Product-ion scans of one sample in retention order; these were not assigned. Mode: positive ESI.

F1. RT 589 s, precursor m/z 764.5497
99.084 45; 115.078 39; 117.094 79; 157.125 55; 175.135 72; 233.174 37; 389.251 38; 409.267 49; 438.289 50; 447.295 49; 467.308 70; 496.330 50; 505.330 36; 525.352 57; 679.458 46; 707.468 92; 707.806 100; 708.136 64; 741.496 66; 741.827 89; 742.160 68; 761.490 39

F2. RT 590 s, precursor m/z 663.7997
81.035 26; 87.048 43; 99.084 49; 108.088 45; 115.079 54; 117.094 100; 133.088 53; 157.125 34; 175.135 71; 177.115 25; 233.178 31; 389.254 77; 432.273 30; 447.293 70; 461.294 34; 505.333 45; 537.327 32; 563.377 35; 595.368 33; 621.418 45; 653.406 42; 660.922 26

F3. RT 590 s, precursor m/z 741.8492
87.048 27; 99.084 37; 115.078 34; 117.094 100; 133.088 27; 157.125 31; 175.134 77; 177.117 22; 233.179 41; 417.268 24; 432.273 24; 461.291 22; 463.286 23; 505.322 21; 663.446 21; 687.454 40; 687.792 39; 688.125 36; 692.799 24; 726.813 24; 738.804 23; 739.483 33

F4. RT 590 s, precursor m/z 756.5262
99.084 40; 117.094 80; 175.135 41; 186.126 39; 351.227 46; 380.246 54; 389.252 50; 409.270 85; 438.288 100; 438.792 55; 447.293 54; 467.309 93; 467.815 42; 496.332 85; 496.833 49; 505.333 53; 525.350 62; 554.373 48; 554.876 39; 563.378 39; 583.393 45; 621.420 37

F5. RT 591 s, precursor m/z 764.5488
115.078 35; 117.094 60; 175.136 51; 380.249 34; 389.250 39; 438.288 35; 438.787 29; 447.291 59; 467.310 43; 467.812 29; 496.332 39; 525.353 29; 563.372 43; 621.416 34; 679.458 38; 707.471 42; 712.140 36; 737.502 50; 741.494 59; 741.827 100; 742.161 59; 761.162 28

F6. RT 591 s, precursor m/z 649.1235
87.049 42; 99.085 31; 108.089 35; 115.078 42; 117.094 100; 133.089 39; 157.124 32; 175.137 69; 233.178 33; 371.241 28; 377.216 30; 389.252 69; 435.257 39; 447.293 66; 493.301 30; 505.336 43; 507.314 24; 551.340 26; 563.380 32; 609.382 29; 621.418 33; 647.437 30

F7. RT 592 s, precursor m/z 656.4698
117.094 71; 133.089 38; 175.134 37; 319.174 33; 374.231 34; 377.217 36; 380.249 39; 389.253 52; 403.250 33; 409.269 32; 432.271 39; 435.258 33; 447.292 72; 461.292 53; 490.312 35; 505.335 39; 653.427 100; 653.679 55; 653.770 33; 653.929 49; 654.180 39; 654.435 52

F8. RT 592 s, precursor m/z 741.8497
87.048 49; 89.064 28; 99.083 39; 115.079 44; 117.094 100; 133.089 46; 157.125 57; 175.135 71; 233.176 49; 389.245 28; 409.261 22; 447.296 29; 505.329 28; 687.461 47; 687.786 42; 688.116 37; 701.458 28; 726.821 45; 727.153 34; 727.442 30; 739.486 29

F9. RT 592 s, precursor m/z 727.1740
87.049 61; 89.064 43; 99.084 69; 115.078 66; 117.094 100; 133.089 70; 157.125 56; 175.136 87; 177.116 50; 233.176 52; 389.253 36; 419.266 42; 449.273 48; 511.336 47; 672.775 71; 673.115 43; 673.446 58; 709.468 43; 712.150 38; 723.486 46; 724.137 35; 725.465 46

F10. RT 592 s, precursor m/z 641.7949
87.048 36; 115.079 34; 117.094 59; 175.136 69; 177.115 31; 233.177 34; 389.254 54; 391.231 35; 409.271 41; 410.259 41; 438.292 33; 439.281 52; 447.295 92; 449.275 31; 467.311 35; 497.323 44; 505.336 45; 563.378 33; 638.755 100; 639.090 97; 639.422 82; 639.763 31

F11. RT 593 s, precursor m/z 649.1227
87.049 35; 99.085 30; 108.089 48; 115.080 45; 117.094 100; 133.088 30; 157.123 49; 175.134 59; 255.160 25; 331.210 34; 351.228 25; 389.253 58; 409.265 39; 410.261 35; 435.258 36; 447.294 84; 449.271 27; 468.304 25; 505.336 60; 563.374 56; 621.421 52; 647.454 27

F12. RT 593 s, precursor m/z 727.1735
87.049 38; 89.063 49; 99.084 51; 108.090 35; 115.079 48; 117.095 100; 133.089 49; 157.126 57; 175.136 77; 389.253 31; 411.251 33; 417.263 35; 447.290 40; 468.298 35; 505.334 36; 672.778 72; 673.110 65; 712.142 52; 712.474 46; 723.481 52; 724.474 37; 725.463 31

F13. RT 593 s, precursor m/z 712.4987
87.048 61; 89.063 32; 99.084 43; 115.079 46; 117.094 100; 133.089 53; 157.125 53; 175.136 70; 233.178 29; 366.232 32; 433.278 28; 461.291 45; 623.394 31; 658.102 46; 658.438 41; 658.769 43; 663.781 51; 695.453 28; 709.469 40; 709.791 36; 710.481 57; 710.989 31

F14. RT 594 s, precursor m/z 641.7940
117.094 100; 175.136 70; 233.178 46; 352.216 38; 380.246 41; 381.238 42; 389.253 85; 391.229 47; 409.269 64; 410.257 62; 438.288 35; 439.280 66; 447.294 95; 449.272 35; 467.305 35; 468.302 81; 497.320 42; 505.334 59; 563.378 40; 639.088 67; 639.423 57; 639.756 35

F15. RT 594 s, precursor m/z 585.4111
87.048 44; 117.097 100; 175.136 55; 233.177 46; 299.138 61; 335.211 40; 375.233 61; 389.248 74; 431.284 45; 433.286 44; 447.294 58; 583.252 42; 583.377 57; 583.879 50

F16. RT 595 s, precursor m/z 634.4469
87.047 19; 108.090 29; 115.079 26; 117.094 48; 157.124 22; 175.135 34; 233.178 21; 331.211 19; 389.252 38; 391.232 20; 447.290 38; 449.271 21; 475.311 20; 505.335 30; 507.313 19; 563.372 23; 621.417 39; 631.409 73; 631.663 100; 631.912 61; 632.164 41; 632.411 22

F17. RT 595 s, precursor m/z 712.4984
87.048 44; 89.064 40; 99.083 58; 108.090 47; 115.078 54; 117.095 91; 133.089 52; 157.124 55; 175.134 100; 419.261 43; 433.281 31; 447.289 39; 477.303 33; 505.329 33; 651.427 38; 658.439 33; 679.453 32; 709.463 61; 709.778 31; 710.479 31; 710.731 37; 710.981 39

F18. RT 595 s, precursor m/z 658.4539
117.094 100; 133.089 39; 175.135 59; 313.197 39; 371.243 42; 374.230 40; 380.247 40; 389.251 67; 403.247 46; 409.267 35; 432.272 46; 435.257 35; 447.290 92; 461.291 62; 490.309 41; 505.332 50; 519.334 39; 563.376 57; 621.418 44; 634.089 80; 634.426 99; 634.762 39

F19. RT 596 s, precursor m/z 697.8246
87.047 26; 89.064 22; 99.084 24; 108.090 20; 115.078 20; 117.094 37; 133.088 33; 157.124 26; 175.134 29; 177.114 24; 233.179 19; 389.250 25; 391.232 25; 424.272 17; 477.300 21; 595.363 17; 679.454 21; 694.791 21; 695.112 23; 695.458 35; 695.965 68; 696.215 100

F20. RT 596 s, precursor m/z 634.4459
87.047 37; 99.084 28; 108.089 36; 117.094 85; 133.089 36; 175.135 39; 233.177 31; 313.202 30; 388.243 30; 389.252 65; 417.266 31; 446.287 43; 447.293 83; 487.327 28; 505.333 50; 563.378 53; 621.416 58; 631.408 83; 631.663 100; 631.911 86; 632.163 54; 632.411 28

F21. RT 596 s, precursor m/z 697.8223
87.048 22; 99.084 24; 108.091 28; 115.079 33; 117.093 45; 133.089 30; 157.126 30; 166.131 20; 175.136 56; 233.175 24; 389.253 21; 410.261 24; 447.291 28; 463.288 22; 475.313 19; 477.306 19; 505.336 29; 651.424 24; 695.114 25; 695.452 33; 695.967 42; 696.217 100

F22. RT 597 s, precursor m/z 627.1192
117.094 74; 157.126 32; 175.138 48; 233.178 34; 313.201 41; 371.243 36; 380.246 36; 388.244 53; 389.252 82; 405.249 40; 409.270 43; 417.266 53; 438.289 50; 446.286 55; 447.293 100; 463.289 45; 475.307 42; 504.327 46; 505.333 48; 533.350 32; 562.370 33; 563.375 37

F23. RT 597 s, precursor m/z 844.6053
117.092 29; 157.106 18; 175.136 25; 186.127 23; 389.251 26; 447.293 37; 505.333 35; 563.376 40; 621.420 32; 622.427 15; 679.459 30; 737.505 32; 790.194 94; 790.527 100; 790.860 78; 791.194 49; 795.554 24; 841.585 35; 841.919 34; 842.249 81; 842.580 80; 842.916 65

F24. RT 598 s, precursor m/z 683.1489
87.047 44; 99.084 49; 108.088 35; 115.078 48; 117.094 100; 133.088 55; 157.125 58; 175.136 67; 186.127 36; 233.176 36; 389.246 28; 419.263 43; 447.292 59; 475.304 30; 477.307 31; 505.336 50; 535.343 29; 679.447 90; 679.696 92; 679.941 55; 680.098 33; 680.449 53

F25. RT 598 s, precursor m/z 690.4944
89.063 34; 115.079 44; 117.094 81; 133.089 52; 175.135 50; 233.177 44; 389.250 41; 396.243 40; 425.265 49; 431.277 35; 447.291 36; 454.282 41; 483.304 45; 512.325 33; 541.351 33; 634.093 73; 634.429 100; 634.763 42; 687.451 98; 687.787 97; 688.119 76; 688.456 55

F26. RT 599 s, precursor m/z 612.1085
117.094 67; 175.134 38; 361.223 35; 380.248 45; 389.253 67; 395.252 61; 409.268 37; 419.262 52; 424.275 58; 424.777 32; 438.289 40; 447.294 77; 453.294 37; 477.306 35; 482.315 58; 505.335 35; 511.336 37; 609.399 100; 609.649 88; 609.741 42; 609.896 71; 610.156 32

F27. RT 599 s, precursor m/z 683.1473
87.047 43; 99.083 29; 108.088 39; 115.079 30; 117.094 100; 133.089 43; 157.124 46; 175.135 69; 389.252 31; 417.262 24; 421.240 22; 446.288 24; 447.291 52; 453.291 25; 479.281 31; 491.316 24; 505.330 44; 563.374 28; 679.451 50; 679.695 35; 679.941 25; 680.452 24

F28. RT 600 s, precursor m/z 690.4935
117.094 100; 133.089 63; 157.125 67; 175.137 84; 380.247 53; 389.253 98; 396.245 58; 409.270 63; 425.265 77; 447.292 86; 454.285 64; 483.304 77; 505.335 73; 512.325 57; 563.378 51; 634.427 70; 668.121 51; 668.446 59; 687.452 66; 687.789 77; 688.117 68; 688.454 60

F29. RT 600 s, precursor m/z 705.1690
117.094 43; 175.136 27; 349.184 29; 389.247 38; 418.254 28; 447.285 60; 476.299 27; 505.329 55; 534.336 25; 563.370 47; 621.409 19; 679.462 22; 682.789 81; 683.126 100; 683.459 72; 683.798 27; 701.790 25; 702.119 43; 702.457 28; 702.797 39; 703.125 26; 703.464 22

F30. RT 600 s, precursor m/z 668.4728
81.035 36; 87.047 44; 89.062 39; 99.083 54; 108.090 38; 115.081 42; 117.094 100; 137.111 45; 157.126 69; 175.135 86; 233.177 60; 361.221 39; 377.216 45; 389.247 40; 419.264 48; 435.255 40; 447.292 71; 491.319 50; 505.336 60; 563.379 46; 621.418 56; 665.432 47

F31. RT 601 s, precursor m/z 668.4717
87.048 66; 99.085 41; 108.089 86; 115.080 45; 117.094 100; 157.125 35; 175.136 73; 233.178 54; 313.201 32; 371.238 29; 377.215 34; 389.251 50; 429.288 30; 435.255 34; 447.296 49; 505.339 55; 563.377 39; 609.386 30; 621.423 46; 623.402 29; 651.430 30; 665.443 32

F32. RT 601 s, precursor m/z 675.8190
115.079 17; 117.094 45; 133.089 23; 175.136 22; 380.248 16; 389.252 25; 403.250 24; 409.269 19; 431.280 16; 432.272 23; 447.294 31; 461.292 22; 490.314 21; 505.333 18; 519.334 16; 563.376 17; 619.415 17; 672.774 22; 673.108 30; 673.449 28; 673.954 74; 674.206 100

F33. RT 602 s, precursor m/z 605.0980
87.047 59; 99.083 42; 108.089 61; 115.079 55; 117.094 100; 137.113 30; 157.106 27; 157.124 49; 175.135 88; 233.180 29; 303.180 32; 313.199 35; 331.215 31; 389.253 71; 419.272 25; 433.282 33; 447.293 95; 491.326 25; 505.335 85; 535.353 33; 563.376 60; 603.408 69

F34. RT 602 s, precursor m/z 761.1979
87.047 36; 99.086 44; 117.095 60; 175.136 48; 233.174 41; 380.247 44; 389.253 43; 409.268 77; 409.768 43; 438.291 76; 438.793 61; 447.290 43; 467.311 100; 467.812 57; 496.332 65; 496.833 46; 497.331 40; 525.351 55; 525.851 36; 554.373 40; 554.874 39; 737.508 40

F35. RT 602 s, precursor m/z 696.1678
117.094 9; 157.125 7; 175.137 5; 233.177 5; 363.200 5; 371.242 5; 389.253 9; 447.294 13; 454.286 5; 483.303 5; 505.337 8; 512.325 5; 563.379 7; 621.418 5; 679.460 7; 692.126 6; 692.459 66; 692.793 100; 693.129 64; 693.463 28; 693.804 6; 694.131 5

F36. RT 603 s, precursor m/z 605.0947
87.049 51; 99.084 42; 108.090 47; 115.079 38; 117.094 87; 157.123 38; 175.134 75; 233.176 42; 331.211 47; 375.235 44; 389.254 68; 402.263 42; 431.289 50; 433.277 32; 447.293 100; 460.305 47; 491.320 41; 505.336 79; 549.363 31; 563.376 59; 603.416 80

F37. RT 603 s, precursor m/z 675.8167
117.094 38; 133.089 24; 175.135 28; 313.201 19; 377.215 21; 380.249 22; 389.252 35; 403.251 23; 409.269 19; 432.272 37; 438.288 20; 447.293 41; 461.291 25; 467.309 20; 490.313 28; 505.336 25; 519.337 25; 563.376 25; 621.420 20; 673.446 20; 673.953 68; 674.206 100

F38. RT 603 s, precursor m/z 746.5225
87.048 27; 99.084 42; 108.090 45; 115.079 59; 117.095 100; 133.090 46; 137.111 32; 157.124 54; 175.135 84; 233.176 51; 447.285 27; 505.335 33; 563.379 34; 621.416 29; 692.120 33; 692.460 44; 697.464 28; 737.497 36; 743.502 74; 743.744 51; 743.996 76; 744.502 37

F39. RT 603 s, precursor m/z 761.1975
117.094 75; 175.136 54; 371.243 44; 380.248 52; 389.255 67; 409.266 78; 409.769 68; 438.291 95; 438.792 46; 447.293 73; 467.314 88; 467.813 57; 496.333 100; 496.833 57; 497.333 42; 505.333 62; 525.353 58; 525.855 46; 554.375 56; 554.874 45; 563.374 48; 737.505 42

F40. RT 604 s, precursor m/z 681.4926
117.094 15; 175.136 8; 313.202 6; 389.252 10; 409.267 8; 432.274 6; 447.292 13; 461.291 7; 490.311 6; 505.339 7; 563.377 10; 621.418 10; 677.452 8; 677.782 56; 678.118 100; 678.453 72; 678.788 24; 678.950 6; 679.123 10; 679.196 12; 679.457 20; 679.696 6

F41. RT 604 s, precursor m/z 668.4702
87.048 40; 108.088 36; 115.078 36; 117.094 88; 157.125 53; 175.134 57; 177.117 36; 313.199 35; 381.239 36; 389.253 100; 438.289 37; 439.278 41; 447.295 93; 449.272 43; 453.282 35; 468.307 38; 497.321 50; 505.336 66; 563.379 65; 621.418 57

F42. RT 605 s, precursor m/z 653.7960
87.048 53; 108.089 79; 115.079 59; 117.094 93; 133.090 45; 137.110 42; 157.125 79; 175.135 100; 233.175 47; 331.213 50; 389.251 74; 391.232 48; 405.248 43; 446.284 45; 447.296 93; 449.271 44; 504.330 50; 505.335 80; 563.379 66; 621.419 56; 651.941 74; 652.193 69

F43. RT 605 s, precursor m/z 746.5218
87.048 49; 99.084 59; 108.090 39; 115.079 42; 117.094 100; 133.091 51; 157.124 80; 175.135 96; 233.179 42; 389.252 31; 447.296 38; 505.338 34; 563.376 32; 621.422 42; 679.462 33; 692.129 32; 692.462 30; 731.487 52; 743.502 39; 743.754 42; 744.002 60; 744.255 29

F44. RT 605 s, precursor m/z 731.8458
87.047 44; 99.083 33; 108.089 35; 115.079 41; 117.095 100; 133.090 64; 175.136 76; 177.115 39; 233.177 37; 391.232 34; 432.272 39; 439.279 38; 463.291 47; 468.304 38; 504.327 34; 621.414 37; 677.446 75; 677.786 67; 678.117 63; 682.788 52; 683.130 41; 728.489 41

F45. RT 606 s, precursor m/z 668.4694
99.084 46; 115.079 41; 117.094 83; 157.125 52; 175.136 68; 233.176 43; 313.200 47; 331.211 47; 381.237 42; 389.254 94; 409.269 48; 410.262 51; 439.279 47; 447.293 100; 468.302 61; 497.322 43; 505.336 94; 563.376 82; 621.418 66; 623.403 40

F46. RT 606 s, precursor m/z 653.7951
87.048 54; 108.089 51; 115.078 49; 117.094 100; 157.125 57; 175.136 66; 233.176 41; 313.199 56; 331.211 36; 388.244 37; 389.252 82; 417.266 43; 446.286 36; 447.293 91; 463.289 36; 475.309 38; 504.327 39; 505.336 78; 563.376 61; 621.420 59; 651.936 56; 652.192 81

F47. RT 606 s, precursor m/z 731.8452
89.064 39; 99.085 53; 115.077 52; 117.095 100; 133.090 61; 175.136 75; 177.114 47; 233.175 36; 391.230 37; 424.270 35; 439.280 43; 461.288 41; 475.301 39; 477.303 36; 505.333 41; 512.325 35; 549.358 35; 563.369 45; 677.449 66; 677.781 56; 709.477 33; 716.813 33

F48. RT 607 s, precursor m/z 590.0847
115.079 33; 117.094 82; 157.124 52; 175.136 53; 233.177 37; 313.203 31; 371.237 38; 389.253 68; 447.296 82; 467.309 35; 505.334 60; 563.372 66; 587.550 100; 587.884 30; 588.408 35; 588.551 54

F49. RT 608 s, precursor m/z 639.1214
87.047 53; 99.084 58; 108.089 80; 115.078 66; 117.094 69; 137.110 46; 157.126 71; 166.131 44; 175.135 84; 233.176 42; 347.206 46; 389.252 100; 405.246 45; 419.265 37; 447.293 84; 505.332 63; 563.379 49; 621.416 62; 635.416 44; 635.670 57; 635.916 42; 637.434 43

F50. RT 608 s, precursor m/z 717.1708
87.048 46; 89.063 42; 99.084 48; 108.089 53; 115.079 49; 117.094 100; 133.089 59; 157.124 55; 175.136 70; 233.177 37; 391.232 46; 405.246 34; 417.266 37; 439.283 37; 446.286 35; 447.292 42; 468.304 43; 663.437 36; 668.121 33; 668.451 45; 697.461 54; 715.466 51

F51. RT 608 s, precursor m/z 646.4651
115.079 48; 117.094 91; 157.123 48; 175.135 48; 233.177 41; 313.202 41; 359.222 43; 380.248 54; 388.243 71; 389.251 92; 405.248 46; 409.266 65; 417.266 88; 438.288 57; 446.286 86; 446.787 60; 447.293 100; 463.288 43; 467.311 47; 475.304 70; 504.327 45; 505.333 79

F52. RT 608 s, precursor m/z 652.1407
108.089 32; 117.094 59; 175.135 49; 233.177 26; 331.210 31; 388.245 31; 389.251 67; 409.269 33; 417.265 31; 438.290 25; 446.286 48; 447.294 77; 463.286 32; 475.309 29; 505.337 61; 563.375 46; 621.420 37; 637.413 37; 648.431 27; 648.765 100; 649.101 89; 649.431 49

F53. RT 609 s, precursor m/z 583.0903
117.096 42; 233.178 24; 313.200 28; 331.211 29; 342.223 19; 351.228 39; 351.725 19; 371.240 26; 380.248 41; 389.253 100; 409.270 66; 409.771 25; 438.291 59; 438.791 36; 447.290 88; 448.292 19; 467.310 57; 496.330 35; 505.334 43; 525.349 27; 525.852 18; 563.377 32

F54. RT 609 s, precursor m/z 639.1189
87.048 30; 99.084 39; 108.089 49; 115.079 44; 117.094 97; 157.125 40; 175.135 64; 313.201 31; 331.209 34; 361.219 29; 389.251 65; 419.261 31; 447.291 100; 453.296 39; 477.305 29; 505.332 74; 535.345 29; 563.380 45; 593.387 31; 621.419 55; 635.666 53; 635.918 37

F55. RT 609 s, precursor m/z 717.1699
87.048 77; 99.082 45; 108.089 39; 115.079 61; 117.095 81; 133.088 59; 157.124 56; 175.135 100; 233.175 53; 389.252 41; 395.252 49; 447.290 64; 505.331 48; 512.326 48; 563.374 43; 595.372 40; 621.417 42; 702.468 44

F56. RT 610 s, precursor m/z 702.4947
99.083 48; 108.090 51; 115.078 53; 117.094 56; 133.089 48; 157.124 51; 175.135 57; 233.178 60; 361.222 38; 389.255 43; 446.287 54; 447.294 52; 475.306 43; 505.336 53; 521.330 42; 682.451 39; 698.990 42; 699.471 100; 699.720 80; 699.968 60; 700.224 47; 700.466 69

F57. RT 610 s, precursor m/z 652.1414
117.095 20; 175.135 21; 313.203 18; 331.211 13; 389.249 35; 405.245 13; 417.264 14; 438.290 15; 447.293 38; 475.305 13; 504.326 13; 505.334 21; 563.377 19; 564.380 12; 621.419 23; 648.430 56; 648.765 100; 649.102 83; 649.436 48; 649.675 28; 649.763 14; 649.922 12

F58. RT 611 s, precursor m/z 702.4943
87.048 41; 99.085 48; 108.090 45; 117.094 100; 133.090 44; 157.125 73; 175.135 85; 233.176 42; 389.251 45; 395.253 42; 419.261 42; 446.287 44; 447.291 69; 475.306 41; 505.332 59; 563.376 58; 679.459 46; 699.482 63; 699.723 65; 699.975 66; 700.224 52; 700.701 41

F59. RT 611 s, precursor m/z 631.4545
117.094 89; 175.136 68; 233.175 44; 313.200 48; 361.220 58; 366.231 55; 380.247 70; 389.251 85; 395.253 100; 395.756 48; 409.267 60; 419.263 75; 424.274 91; 424.775 46; 438.291 89; 447.295 94; 453.295 80; 453.795 45; 477.304 51; 482.316 74; 505.333 47; 511.335 52

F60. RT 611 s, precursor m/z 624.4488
87.048 10; 99.084 9; 108.088 13; 115.078 8; 117.094 19; 137.111 6; 157.124 13; 166.130 6; 175.135 15; 233.175 11; 331.209 7; 361.220 6; 371.243 5; 389.253 13; 419.262 7; 447.288 11; 505.338 7; 540.003 12; 558.010 5; 563.380 8; 621.415 17; 622.027 100

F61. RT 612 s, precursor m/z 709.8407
89.065 56; 117.095 100; 133.089 57; 175.135 61; 233.177 51; 380.249 50; 389.250 73; 425.265 94; 447.292 80; 454.283 70; 483.307 68; 490.313 51; 505.336 59; 512.324 66; 541.343 69; 653.442 67; 653.775 95; 654.109 57; 687.464 90; 687.798 71; 707.463 85; 707.799 68

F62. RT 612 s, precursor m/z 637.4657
117.093 32; 157.127 19; 175.135 25; 313.198 19; 331.212 19; 389.248 40; 409.266 22; 419.264 30; 424.273 24; 447.290 41; 453.292 20; 467.307 26; 477.301 18; 505.337 31; 563.376 34; 593.385 18; 621.418 31; 634.425 39; 634.914 64; 635.165 100; 635.419 90; 635.667 54

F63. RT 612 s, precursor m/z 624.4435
87.047 9; 99.084 8; 108.089 9; 115.078 7; 117.094 14; 157.124 10; 175.135 12; 233.176 5; 313.200 6; 375.236 5; 389.248 9; 419.266 6; 429.282 4; 431.286 5; 447.292 14; 505.335 9; 540.006 11; 563.377 8; 607.407 6; 621.415 12; 622.029 100; 622.418 6

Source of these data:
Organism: Mus musculus
Acquired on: impact
Study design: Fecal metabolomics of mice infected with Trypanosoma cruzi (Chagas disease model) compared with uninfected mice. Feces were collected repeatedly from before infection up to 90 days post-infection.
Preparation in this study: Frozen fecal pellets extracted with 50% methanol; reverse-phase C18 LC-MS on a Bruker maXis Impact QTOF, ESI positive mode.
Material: feces
Time: day 49 post-infection
Method: LC-MS C18 positive ESI, maXis Impact
Health: Chagas disease (infected)
Infection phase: post
Extract: 50% methanol
Treatment: Trypanosoma cruzi infection (CL+Luc)
Latitude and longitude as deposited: 32.84 N, 117.26 W
Keywords: Chagas, fecal, Trypanosoma cruzi
